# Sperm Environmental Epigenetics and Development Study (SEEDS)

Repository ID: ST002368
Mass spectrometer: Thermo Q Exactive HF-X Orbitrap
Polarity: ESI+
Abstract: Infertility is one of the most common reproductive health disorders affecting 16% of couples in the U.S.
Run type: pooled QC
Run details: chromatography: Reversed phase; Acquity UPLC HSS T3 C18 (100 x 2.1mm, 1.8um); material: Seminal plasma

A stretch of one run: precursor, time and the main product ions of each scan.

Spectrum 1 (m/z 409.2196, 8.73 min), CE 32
strong (>30%): 409.2232
medium (5-30%): 373.1806 373.6848
weak (<5%): 115.4851 99.6513 104.6327 76.7797

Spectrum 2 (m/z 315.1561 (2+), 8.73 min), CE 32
strong (>30%): 315.1517
medium (5-30%): 297.1852 293.1423 89.0595
weak (<5%): 233.0687 481.2632 301.0607 286.0441 259.0420 189.0402 218.0956 213.1240 277.0931 279.1694 196.0821 231.1327 133.0842 437.2299 173.0934 271.1277 174.0710 185.0965 201.1252 613.3246 293.6425 262.1210 304.0551 260.0429

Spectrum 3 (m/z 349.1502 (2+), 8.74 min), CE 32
strong (>30%): 331.1907 326.1471 313.1793
medium (5-30%): 295.1722 326.6472 185.0963 233.0711 277.1607 217.1234 247.1333 85.0648 159.0812 229.1226 199.1125 109.0650 237.1276 113.0592 143.0854 203.1081 304.1388 157.1020 167.0862 189.0439 147.0800 277.0945 211.1152 419.2256 173.0958

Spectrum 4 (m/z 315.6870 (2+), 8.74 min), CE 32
strong (>30%): 297.1844 270.2050 286.0492 279.1733 293.1409 260.0448
medium (5-30%): 231.1388 89.0599 213.1266 173.0968 185.0971 252.1943 233.0680 301.0580 298.1876 481.2613 201.1268 304.0587 133.0861 261.1640 239.1431 145.1017 81.0699 93.0696 261.0429 242.0274 277.0957 171.1166

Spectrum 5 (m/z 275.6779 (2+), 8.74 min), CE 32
strong (>30%): 463.3114 261.0415 60.0445 260.9024
medium (5-30%): 205.0766 229.0762 243.0335 261.9026 418.2995 84.9598 187.0645 242.9310 464.3069 190.8952 228.9181 275.6766 177.3481 113.9583 203.8826 200.2122

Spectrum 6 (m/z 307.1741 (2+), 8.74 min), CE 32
strong (>30%): 89.0598 481.2602 437.2369 233.0751 133.0864 289.1833 525.2859 287.1071 271.1697 393.2059
medium (5-30%): 215.0648 217.1227 137.0480 261.1357 69.0702 218.1407 117.0704 131.0866 55.4498 400.4538 72.2606 138.1044 66.5778

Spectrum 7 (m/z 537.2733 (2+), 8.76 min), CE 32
strong (>30%): 201.1241 86.0967 229.1189 328.1877 134.0461 84.0448 213.0871 102.0559
medium (5-30%): 120.0803 152.0910 110.0708

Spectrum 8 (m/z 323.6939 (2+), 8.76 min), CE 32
strong (>30%): 72.0809 110.0713 213.0993 308.9357 426.2730 208.8831
medium (5-30%): 529.2974 218.8692 317.2107 299.2007 300.6929 237.1350 190.8735 314.6913 312.1675 301.1946 276.8691 530.3002 209.8869 315.1919 166.0618 236.8801 72.9374 220.8843 482.2592 305.1805 230.8676 427.2820

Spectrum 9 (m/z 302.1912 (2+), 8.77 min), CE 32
strong (>30%): 279.1886 302.1928 256.1851 256.0964 279.6911
medium (5-30%): 110.0717 256.6871 270.1836 288.9281 228.1545 256.8430 284.1094 165.1210 247.1805
weak (<5%): 109.0640 99.9949 160.0284 437.2215 52.9677 380.7982

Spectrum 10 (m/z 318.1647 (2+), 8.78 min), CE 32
strong (>30%): 318.1610 613.3424
medium (5-30%): 220.8861 614.3392 322.9512 218.8689 217.2734
weak (<5%): 123.9283 100.1117

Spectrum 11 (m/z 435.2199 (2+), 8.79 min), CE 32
strong (>30%): 435.2212
medium (5-30%): 847.4531
weak (<5%): 848.4512 417.2275 89.0601 108.7973 108.8117 353.1703 157.3291 63.4103 221.5564 79.3101 156.4357 165.4973 70.2452

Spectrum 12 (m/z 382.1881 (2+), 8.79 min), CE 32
strong (>30%): 382.1884
medium (5-30%): 741.3934
weak (<5%): 742.3809 282.1330 95.5407 741.6891 185.1805 114.9234

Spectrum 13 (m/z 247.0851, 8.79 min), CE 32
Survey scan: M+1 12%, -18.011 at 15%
strong (>30%): 219.0904 247.0829 175.0638 131.0379
medium (5-30%): 184.9130 232.9269 193.0748 84.9592 149.0489 201.0814 218.9563 183.9133 219.0262 158.9282 186.9232 214.9594 157.0559 200.9474 202.9208 113.0292 237.1015 233.0430 204.9334 215.0262 63.0566 189.0166 129.0221 151.1416

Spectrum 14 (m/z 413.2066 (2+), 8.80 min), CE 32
strong (>30%): 413.2102
medium (5-30%): 301.1407 89.0599 803.4161 390.1682 133.0867
weak (<5%): 804.4167 111.0437 189.0159 84.0445 391.6674 102.0556 82.7938 324.0538 68.8742 70.5439

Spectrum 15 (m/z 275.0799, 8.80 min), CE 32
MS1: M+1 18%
strong (>30%): 260.8992 84.9596 110.0717 261.0120 205.0764 187.0621 242.9291
medium (5-30%): 156.0791 206.8907 203.8819 64.0816

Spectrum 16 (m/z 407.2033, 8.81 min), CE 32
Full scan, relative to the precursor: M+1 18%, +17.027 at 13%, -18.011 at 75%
strong (>30%): 407.2034 389.1916
weak (<5%): 345.1440 311.2078

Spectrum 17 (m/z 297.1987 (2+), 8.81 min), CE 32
strong (>30%): 299.0616
medium (5-30%): 281.0514 283.0291 273.6898 265.0225 300.0650 250.6869
weak (<5%): 279.1743 267.0001 73.0471 225.0417 298.9830 274.1887 282.0495 213.1287 251.1821 261.1535 91.0559 299.0049 237.1648 195.1182 259.1354 110.0705 401.7370 264.6883 145.1006 208.8833 211.8886

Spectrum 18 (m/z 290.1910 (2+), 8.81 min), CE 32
strong (>30%): 228.6646 219.6593 87.0552 211.1457 465.3337 419.3256 220.1547 214.6673 233.6562 420.3154 205.6615
medium (5-30%): 99.0076 242.6622 229.1655 237.6712 251.6682 336.2531 466.3300 201.1616 545.3274 232.1516 211.6474 234.1568 206.1585 70.0285 227.1593 192.1568 84.0809

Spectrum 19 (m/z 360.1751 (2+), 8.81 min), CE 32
strong (>30%): 360.1750
medium (5-30%): 697.3616
weak (<5%): 698.3665 90.0365 77.4793

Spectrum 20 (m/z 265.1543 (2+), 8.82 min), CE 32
strong (>30%): 265.1530 256.1493 233.1477 242.1537
medium (5-30%): 110.0717 256.6510 249.1172 220.9965 202.9855 233.6477 199.0971 156.0777 167.0911 152.0768 224.1419 247.1454 251.0077 176.0953 232.9993 237.9109 214.1224 71.0859 84.9595 185.0975 227.4512 157.0690 247.6506 242.6531

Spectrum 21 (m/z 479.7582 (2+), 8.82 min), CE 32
strong (>30%): 201.1236 229.1182 86.0965 328.1867 84.0445 148.0605
medium (5-30%): 241.0816 258.1096 441.2713 102.0550 130.0499 213.1603 259.0926 72.0809 276.1208 185.1646 352.1157 101.0711 240.0982 129.0661 199.1796 202.1270 156.1023 243.1349 329.1920 388.1384 141.1025
weak (<5%): 370.1251

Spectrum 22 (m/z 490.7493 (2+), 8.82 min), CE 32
strong (>30%): 201.1235 752.3792 229.1182
medium (5-30%): 653.3132 86.0964 540.2281 72.0809 753.3792 156.1020 298.1012 328.1863 623.3434 202.1259 449.2703 141.1022 185.1650 524.2703 110.0715 495.2714 654.3188
weak (<5%): 427.1435 183.1137 88.0395 477.2705 735.3541 396.2112 213.1594 541.2308

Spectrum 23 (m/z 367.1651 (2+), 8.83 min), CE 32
strong (>30%): 367.1624
medium (5-30%): 711.3309 331.1846 313.1750
weak (<5%): 653.3348 295.1693 349.1958 277.1645 712.3250 120.1444 355.0544 89.0592 269.1510 79.3350 89.9889 76.5592

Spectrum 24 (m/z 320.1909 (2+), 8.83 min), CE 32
strong (>30%): 297.1875 323.9534 320.1888 274.1838 188.8776 115.9561 221.8851 60.7385

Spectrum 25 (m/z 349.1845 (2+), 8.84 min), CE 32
strong (>30%): 349.1896 331.1895 89.0598 565.2816 521.2582 313.1794 69.0336
medium (5-30%): 295.1703 609.3031 477.2317 99.0436 133.0851 347.1687 87.0442 305.1598 391.1956 303.1423 185.0957 277.1614 199.1120 261.1316 566.2832 111.0447 522.2571 247.1329 208.0998 230.1137 81.0698

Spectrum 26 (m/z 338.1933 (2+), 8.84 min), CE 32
strong (>30%): 89.0598 133.0861 653.3359 87.0444
medium (5-30%): 69.0337 122.0648 99.0433 111.0435 197.1093 155.0702 166.0916 177.1127 144.0772 654.3318 175.0956 131.0706 83.0493 173.0791 219.1221 100.0518 129.0551 73.0281 125.0603 261.1339 602.7874
weak (<5%): 228.4349 219.8679 95.0480

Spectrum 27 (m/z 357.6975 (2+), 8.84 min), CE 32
strong (>30%): 89.0598 565.2808 69.0337 521.2550 335.1532 99.0434 133.0857 230.1119
medium (5-30%): 233.0703 282.1198 277.0942 208.0996 609.2977 566.2891 391.1931 347.1678 305.1514 260.1054 477.2320 189.0439 349.1822 139.0515 182.0695 331.1710 522.2438 252.1263 335.6519 183.0768

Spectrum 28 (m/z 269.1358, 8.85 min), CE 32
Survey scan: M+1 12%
strong (>30%): 269.1364
weak (<5%): 194.1153 223.0141 256.9570 254.9776 84.9589 251.1383 242.9586 81.0705 240.9820 237.1189 109.1010 175.8669

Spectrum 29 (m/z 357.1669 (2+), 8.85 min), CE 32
strong (>30%): 357.1665
medium (5-30%): 89.0596 565.2797 521.2571
weak (<5%): 335.1514 69.0333 477.2290 282.1199 161.0639 233.0687 260.1088 99.0439 133.0860 349.1832 313.1412 609.2979 335.6587 347.1692 183.0780 87.0438 391.1803 139.0514 129.0570 152.0594 204.0821 189.0416 199.0319 58.1895

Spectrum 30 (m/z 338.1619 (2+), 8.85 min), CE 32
strong (>30%): 338.1627 89.0597
medium (5-30%): 133.0861 653.3296 87.0443 69.0337 99.0443 155.0699 122.0649 111.0442 177.1117 175.0971 166.0903 144.0766
weak (<5%): 302.7948 129.0553 218.8696 654.3317 224.9264 278.8210 91.0110

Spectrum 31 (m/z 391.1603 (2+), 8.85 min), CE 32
strong (>30%): 368.1573 373.1986 149.0235
medium (5-30%): 368.6575 346.1390 233.0686 277.0941 189.0448 459.2200 167.0347
weak (<5%): 503.2474 89.0596 97.7948 251.0813 477.2326 207.0579 57.0703 71.0855 97.8072 65.1378 248.2386 73.1607

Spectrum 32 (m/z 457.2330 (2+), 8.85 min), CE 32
strong (>30%): 457.2327
medium (5-30%): 891.4848
weak (<5%): 892.4680 375.2127 114.2996 262.8097 174.1582 77.9559

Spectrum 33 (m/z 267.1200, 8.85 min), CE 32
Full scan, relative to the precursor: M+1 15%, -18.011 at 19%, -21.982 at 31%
strong (>30%): 267.1179
medium (5-30%): 229.0150 240.9638 238.9858 211.0026
weak (<5%): 247.0235 84.9593 222.9515 182.9711 192.9934 248.9678 242.9417 200.9822 252.9265 164.9610 136.9279 156.0768 204.9408 222.9964 125.9919 228.9652 102.9827 258.9747 261.2327 204.9807

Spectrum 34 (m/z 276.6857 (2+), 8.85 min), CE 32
strong (>30%): 465.3336 60.0446 208.8844 420.3088 218.8683
medium (5-30%): 235.1681 262.9303 84.9597 236.8787 72.9369 262.9867 466.3319 190.8722 220.8850 244.9215 259.1367 262.8849 276.6860 336.2531 263.0537 84.0440 261.8997 203.8824 84.0810 191.8812 258.6707 124.9919 224.8799

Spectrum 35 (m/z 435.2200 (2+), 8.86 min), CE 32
strong (>30%): 435.2199
medium (5-30%): 847.4514
weak (<5%): 848.4491 89.0596 108.7962 133.0863 574.1736 72.5589 388.0504

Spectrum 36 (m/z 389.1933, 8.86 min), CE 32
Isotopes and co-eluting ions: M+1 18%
strong (>30%): 389.1931
weak (<5%): 371.1818

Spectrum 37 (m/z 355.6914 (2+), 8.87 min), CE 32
strong (>30%): 136.0758 299.2001 110.0718 195.0882 167.0922 317.2114 376.1612 426.2770
medium (5-30%): 319.1435 346.6859 178.0612 511.2914 182.0811 165.0539 122.0711 90.0364 337.1632 185.0975 341.1273 91.0546 261.0233 86.0965 172.9227 61.6499 74.1160

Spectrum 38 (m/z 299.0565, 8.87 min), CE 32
strong (>30%): 229.0153 299.0601 285.0402 211.0041 267.0334
medium (5-30%): 247.0234 281.0506 192.9941 84.9595 283.0408 257.0119 281.1907 164.9636 265.0212 182.9740 136.9321 228.9649 285.8633 171.1169
weak (<5%): 107.0372 243.0268 201.1287 113.9533 200.9880 123.9618 73.0471 261.1425 158.9062

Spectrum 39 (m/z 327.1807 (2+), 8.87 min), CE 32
strong (>30%): 136.0758 156.0769 110.0713 299.2013 472.2782
medium (5-30%): 319.1403 318.1716 317.2130 301.1278 98.9844 147.0440 426.2738 318.6756 313.2033 119.0495 91.0542 123.0415 174.9946 302.8094 473.2858 302.1274 166.0608 427.2693 300.2017 389.5789
weak (<5%): 313.1139 56.0633

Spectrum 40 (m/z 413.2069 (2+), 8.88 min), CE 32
strong (>30%): 301.1403 89.0600 803.4172 133.0860
medium (5-30%): 91.0546 381.1543 87.0430 155.0709 449.4329 77.0986 107.0838 173.4391

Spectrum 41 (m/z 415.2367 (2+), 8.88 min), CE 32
strong (>30%): 201.1226 81.0689 387.4424 315.1951 196.0567

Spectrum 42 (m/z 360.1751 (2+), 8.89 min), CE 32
strong (>30%): 360.1729
medium (5-30%): 697.3646
weak (<5%): 327.8611 698.3681 77.3945 90.0374 92.4345 596.5224 70.9276 75.0358 79.2114

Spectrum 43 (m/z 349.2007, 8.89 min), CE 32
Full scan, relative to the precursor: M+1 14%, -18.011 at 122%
strong (>30%): 331.1896 313.1792 295.1687
medium (5-30%): 185.0965 217.1220 85.0649 199.1116 159.0814 203.1068 229.1226 109.0640 201.1288 147.0807 247.1310 237.1250 81.0697 157.0998 195.1183 113.0606 169.1014 161.0960 189.0913 129.0705 187.1107 171.0827 277.1577 211.1151 123.0801

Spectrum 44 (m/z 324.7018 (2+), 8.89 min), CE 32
strong (>30%): 72.0809 110.0715 301.6992 531.3189
medium (5-30%): 428.2896 213.0981 302.2025 312.1669 411.2685 86.0966 532.3151 237.1344 456.2807 233.1673 220.8855 301.2127 429.2878 296.9510 218.8697 410.2838 308.9705 250.1860 315.6947 55.0548 290.9619 91.0550
weak (<5%): 202.8755 159.1161

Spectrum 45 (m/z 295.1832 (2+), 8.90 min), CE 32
strong (>30%): 272.1809 295.1859 249.1783
medium (5-30%): 272.6801 259.1447 250.8915 236.8788 208.8831 249.6801 268.9056 281.9122 110.0718 248.9025 195.8781 218.8693 84.9601 240.1738 277.1544 190.8729 254.8909 263.1735 185.0599 174.8999 226.8961 230.8901 251.8671 262.8972 213.8854

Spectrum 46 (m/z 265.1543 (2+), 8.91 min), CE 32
strong (>30%): 265.1536 299.1990 156.0772 110.0719 202.9852 220.9965 213.0989 251.0096 195.0888
medium (5-30%): 237.9079 205.0819 256.1519 227.4520 237.0282 238.9690 84.9604 232.9963 255.0408 167.0936 300.2005 208.8839 234.4603 219.0214 133.0658 190.9866 95.0844 317.2034 57.0351

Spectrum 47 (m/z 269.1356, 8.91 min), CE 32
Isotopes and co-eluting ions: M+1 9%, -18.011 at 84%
strong (>30%): 269.1364
medium (5-30%): 163.0393 254.9787 256.9603 223.0135 242.9635
weak (<5%): 240.9712 123.0426 194.1143 84.9589 224.9513 94.0752 252.9462

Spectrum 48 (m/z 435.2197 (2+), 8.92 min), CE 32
strong (>30%): 435.2199
medium (5-30%): 847.4567
weak (<5%): 848.4458 89.0593 133.0856 85.5525 226.7605 115.3392 88.2310

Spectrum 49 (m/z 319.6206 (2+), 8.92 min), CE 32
strong (>30%): 319.6203 86.0965
medium (5-30%): 84.0444 296.1807 264.1066 273.1782 296.6820 255.5918 102.0551 366.0602 525.1532 129.0652 130.0506 283.0275
weak (<5%): 110.0711 273.6777 412.1741 220.8857 218.8677 264.6042 271.0965 310.6171 206.5911 202.8726 394.0548 264.1720 140.0021 255.0278

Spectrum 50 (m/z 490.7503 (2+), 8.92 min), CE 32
strong (>30%): 182.0812 72.0809 136.0759 165.0548 86.0965
medium (5-30%): 110.0713 281.1487 245.0778 230.1143 358.1591 345.1412 587.2622 123.0447 474.1900 444.2881 700.3412 74.0604 119.0822 147.0451 682.3372 156.0763 84.0448 183.0852
weak (<5%): 471.2358 243.1335 119.0491 302.7788 244.0920

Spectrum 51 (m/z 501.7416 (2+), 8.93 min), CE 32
strong (>30%): 182.0815 152.0573 72.0810 136.0759 74.0602 773.3833 165.0548 119.0817 722.3262 86.0967 230.1133 821.4180 484.2551
medium (5-30%): 694.3303 195.0779 793.4036 297.1852 609.2486 496.1692 367.1209 84.0446 315.1941 774.3682 723.3463 581.2534 658.3416 468.1778 822.4075
